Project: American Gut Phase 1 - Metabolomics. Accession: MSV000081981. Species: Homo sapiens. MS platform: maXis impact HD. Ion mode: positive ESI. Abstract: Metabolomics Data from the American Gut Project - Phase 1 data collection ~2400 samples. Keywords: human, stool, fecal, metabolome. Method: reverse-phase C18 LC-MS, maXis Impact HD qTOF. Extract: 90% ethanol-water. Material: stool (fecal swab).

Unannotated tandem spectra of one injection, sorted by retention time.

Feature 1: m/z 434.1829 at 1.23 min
(169.091 171), (183.111 276), (187.153 227), (195.047 260), (200.868 162), (201.062 219), (202.078 179), (204.083 195), (211.144 179), (227.033 276), (230.120 244), (235.057 349), (277.126 999), (307.069 236), (316.072 244), (319.121 179), (325.157 195), (338.023 162), (340.945 162), (350.133 162), (406.185 260), (407.122 292)

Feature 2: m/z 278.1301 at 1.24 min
(97.101 279), (160.047 325), (166.999 232), (169.091 255), (170.072 314), (180.103 232), (189.040 302), (193.095 337), (213.925 244), (233.991 197), (247.062 314), (251.053 314), (257.048 290), (269.119 314), (278.126 999)

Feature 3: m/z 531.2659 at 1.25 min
(144.059 78), (189.083 68), (195.019 104), (195.077 71), (201.137 91), (209.026 71), (215.086 97), (217.129 91), (244.994 114), (247.128 65), (248.076 91), (248.942 81), (254.154 107), (277.125 999), (278.129 68), (304.157 217), (305.150 68), (306.162 65), (313.047 94), (411.115 88), (511.005 94), (513.308 84)

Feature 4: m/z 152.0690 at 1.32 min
(110.058 271), (111.059 74), (134.009 50), (135.032 69), (140.027 52), (152.069 999)

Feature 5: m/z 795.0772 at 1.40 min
(174.052 77), (182.031 84), (277.135 74), (293.082 90), (295.355 105), (302.230 80), (339.086 65), (377.112 68), (444.142 68), (469.462 62), (561.959 74), (573.457 93), (577.972 80), (606.905 74), (610.612 68), (643.942 124), (644.017 999), (644.986 68), (652.943 65), (655.856 68), (676.075 74), (754.163 65)

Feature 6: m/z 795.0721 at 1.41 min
(167.088 71), (174.057 125), (174.179 65), (227.106 85), (468.155 110), (509.229 62), (515.542 71), (523.137 51), (533.004 59), (544.022 59), (573.347 57), (643.858 51), (644.010 999), (644.967 99), (645.018 119), (645.171 57), (646.016 96), (661.087 74), (697.807 54), (705.983 59), (731.911 59), (754.081 65)

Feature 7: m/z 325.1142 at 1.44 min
(109.905 153), (140.998 68), (144.064 77), (151.976 77), (152.068 68), (158.961 68), (174.051 999), (175.051 100), (178.080 77), (192.113 74), (195.992 65), (199.036 77), (207.171 50), (228.106 82), (231.977 91), (239.105 65), (265.049 171), (272.182 88), (289.114 53), (302.071 65), (306.065 53), (308.011 65)

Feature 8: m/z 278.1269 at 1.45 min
(82.982 333), (89.057 647), (129.109 333), (144.954 296), (147.081 426), (150.082 388), (161.008 370), (163.171 684), (212.974 444), (220.034 536), (220.109 703), (231.046 388), (251.079 999), (256.036 536), (258.846 407), (278.125 943)

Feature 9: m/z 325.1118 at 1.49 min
(79.051 37), (99.044 110), (119.012 67), (127.146 64), (174.051 999), (175.054 131), (183.028 69), (190.012 58), (210.127 54), (239.013 62), (246.231 54), (254.026 41), (265.061 84), (288.900 73), (292.028 58), (292.937 69), (299.151 52), (323.252 54)

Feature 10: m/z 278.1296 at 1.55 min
(84.958 226), (116.067 161), (117.065 209), (135.049 201), (152.064 218), (168.981 169), (195.023 177), (207.051 346), (207.240 153), (210.109 266), (219.001 161), (223.215 322), (233.069 298), (234.137 177), (235.942 161), (244.001 226), (251.085 161), (254.028 306), (274.878 161), (278.130 999)

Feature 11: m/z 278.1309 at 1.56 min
(84.041 600), (110.072 460), (110.981 360), (112.119 420), (116.072 679), (123.066 420), (123.117 480), (139.098 340), (195.010 420), (201.029 519), (207.050 580), (215.071 420), (218.109 380), (230.951 380), (233.067 999), (234.998 400), (243.908 440), (246.920 440), (251.075 519), (261.120 380), (273.906 400)

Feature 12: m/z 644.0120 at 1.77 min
(221.058 76), (328.044 79), (342.845 50), (353.406 71), (356.315 60), (359.239 105), (367.004 55), (367.160 45), (368.881 58), (427.732 194), (524.459 87), (536.004 71), (539.554 68), (570.058 63), (570.897 47), (571.919 47), (581.705 52), (640.941 68), (644.008 999)

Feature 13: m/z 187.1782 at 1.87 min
(84.080 71), (86.098 120), (103.123 59), (119.975 59), (128.940 53), (136.946 39), (138.018 59), (140.002 49), (145.928 45), (146.957 63), (163.939 45), (164.052 61), (169.980 51), (170.153 114), (187.178 999)

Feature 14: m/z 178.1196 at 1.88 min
(91.052 111), (98.957 58), (119.048 231), (130.998 43), (152.065 34), (169.945 39), (172.953 44), (178.122 999)

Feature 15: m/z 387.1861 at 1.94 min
(127.048 128), (155.081 270), (200.028 93), (204.103 83), (215.137 999), (224.104 232), (252.103 112), (255.127 83), (270.105 208), (272.162 155), (284.037 85), (288.116 123), (294.051 88), (323.167 144), (329.971 102), (341.185 93), (345.219 134), (369.179 144), (370.426 85), (371.226 99), (385.146 93), (387.181 686)

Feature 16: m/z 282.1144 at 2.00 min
(82.052 47), (84.041 66), (110.046 54), (110.069 403), (117.074 47), (123.078 999), (124.086 640), (125.001 47), (125.088 46), (137.076 62), (144.046 69), (145.984 44), (205.074 43), (206.084 48), (211.139 48), (221.138 217), (223.102 100), (249.131 91), (253.110 176), (254.118 77), (258.015 71), (282.116 252)

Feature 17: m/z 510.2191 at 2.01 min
(86.055 97), (127.085 256), (155.081 353), (173.083 70), (189.087 728), (197.090 292), (199.116 85), (225.086 148), (229.118 258), (254.111 279), (286.139 999), (287.139 76), (299.030 83), (313.277 70), (326.120 95), (351.162 95), (356.062 85), (380.163 97), (408.219 74), (467.107 68), (500.721 80), (510.221 561)

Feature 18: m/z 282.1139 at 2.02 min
(99.070 43), (110.071 488), (111.075 92), (123.077 964), (124.085 999), (133.103 40), (135.068 42), (136.058 47), (147.083 37), (185.095 53), (196.998 35), (221.137 124), (223.100 35), (249.132 98), (251.100 49), (253.112 98), (254.116 85), (255.110 48), (263.051 37), (267.074 36), (276.095 40), (282.115 223)

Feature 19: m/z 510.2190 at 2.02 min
(127.086 482), (128.090 144), (155.080 474), (156.077 139), (189.085 999), (190.096 84), (224.095 95), (225.088 128), (229.117 373), (231.079 87), (241.078 71), (286.137 770), (287.140 321), (333.087 90), (334.158 71), (351.157 166), (364.120 93), (439.743 95), (446.212 71), (507.217 90), (508.203 101), (510.222 618)

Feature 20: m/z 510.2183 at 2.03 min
(86.058 95), (123.076 63), (127.084 262), (128.093 103), (132.063 112), (155.080 600), (156.077 74), (189.085 353), (197.090 249), (212.094 66), (229.117 287), (286.139 999), (287.145 209), (293.155 63), (351.158 116), (358.151 65), (361.368 66), (467.766 216), (493.279 84), (494.207 65), (495.312 95), (510.214 397)

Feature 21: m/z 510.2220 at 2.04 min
(127.089 127), (132.063 71), (137.079 64), (138.056 48), (155.081 107), (179.088 52), (189.069 46), (197.087 63), (225.086 114), (226.085 47), (229.116 183), (254.119 60), (286.139 999), (287.144 165), (351.168 92), (379.164 55), (396.148 54), (397.169 46), (420.165 47), (492.208 52), (507.210 46), (510.220 452)

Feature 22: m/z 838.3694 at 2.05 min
(125.036 87), (143.074 55), (152.055 55), (227.061 58), (229.118 109), (238.121 62), (270.155 51), (284.057 53), (286.147 62), (382.157 51), (399.192 106), (423.176 51), (441.187 53), (441.219 81), (539.250 64), (608.442 66), (636.176 60), (660.648 49), (698.684 58), (726.276 62), (758.220 51), (838.374 999)

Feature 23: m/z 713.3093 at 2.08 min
(127.085 130), (137.098 99), (155.078 99), (187.105 158), (242.077 155), (244.123 161), (245.099 108), (260.123 148), (312.045 124), (353.231 118), (357.178 161), (387.131 96), (454.227 102), (455.257 96), (511.251 226), (563.544 96), (567.049 102), (591.208 102), (604.262 93), (624.250 111), (664.794 102), (713.311 999)

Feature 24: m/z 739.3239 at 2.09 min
(142.067 89), (155.079 161), (189.088 89), (229.117 248), (241.085 82), (244.091 82), (268.134 94), (279.025 99), (286.104 84), (313.134 69), (366.125 72), (414.191 119), (496.236 407), (497.248 97), (510.151 69), (511.217 136), (519.166 72), (553.271 107), (573.094 102), (608.272 69), (632.086 69), (739.327 999)

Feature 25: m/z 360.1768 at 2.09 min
(86.096 475), (132.064 999), (167.121 132), (171.073 144), (173.093 307), (174.098 99), (175.120 93), (184.106 114), (189.084 93), (198.974 90), (201.118 379), (219.006 93), (229.117 223), (243.100 96), (266.084 126), (268.131 193), (315.151 87), (321.825 87), (332.079 144), (336.674 132), (340.182 87), (343.131 90)

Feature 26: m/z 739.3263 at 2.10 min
(155.082 81), (159.078 69), (229.115 263), (230.120 55), (244.095 87), (268.127 178), (285.157 90), (325.155 97), (326.161 74), (365.175 62), (368.117 59), (383.152 69), (400.189 74), (409.178 64), (464.824 62), (496.240 315), (511.222 180), (553.253 177), (554.269 99), (598.797 61), (695.725 64), (739.324 999)

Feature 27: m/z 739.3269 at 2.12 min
(128.839 51), (142.048 89), (155.079 173), (173.089 117), (187.074 104), (189.079 46), (229.116 278), (244.094 52), (268.131 148), (338.139 45), (399.180 171), (496.248 230), (496.998 46), (497.240 88), (511.219 110), (512.224 52), (553.265 238), (553.355 49), (608.259 52), (624.307 45), (648.304 43), (739.328 999)

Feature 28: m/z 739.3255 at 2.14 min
(141.064 97), (155.082 43), (159.077 50), (171.078 43), (187.072 45), (211.108 51), (229.115 137), (230.114 41), (244.096 72), (286.138 48), (313.142 44), (396.146 45), (399.189 146), (408.196 78), (452.191 40), (493.191 72), (496.241 370), (511.221 69), (535.243 54), (553.264 100), (721.312 48), (739.328 999)

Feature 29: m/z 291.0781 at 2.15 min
(84.044 36), (86.050 46), (95.045 43), (119.046 47), (130.089 60), (146.074 57), (154.063 39), (158.119 47), (163.017 49), (186.066 43), (199.082 46), (204.004 36), (217.103 115), (221.069 74), (228.090 54), (231.087 78), (237.102 49), (249.042 51), (274.106 58), (289.088 999), (289.137 51), (291.082 278)

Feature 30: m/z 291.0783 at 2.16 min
(144.080 33), (159.034 36), (203.051 22), (221.067 25), (227.093 20), (231.082 46), (232.087 24), (265.093 25), (289.088 999), (291.082 369)
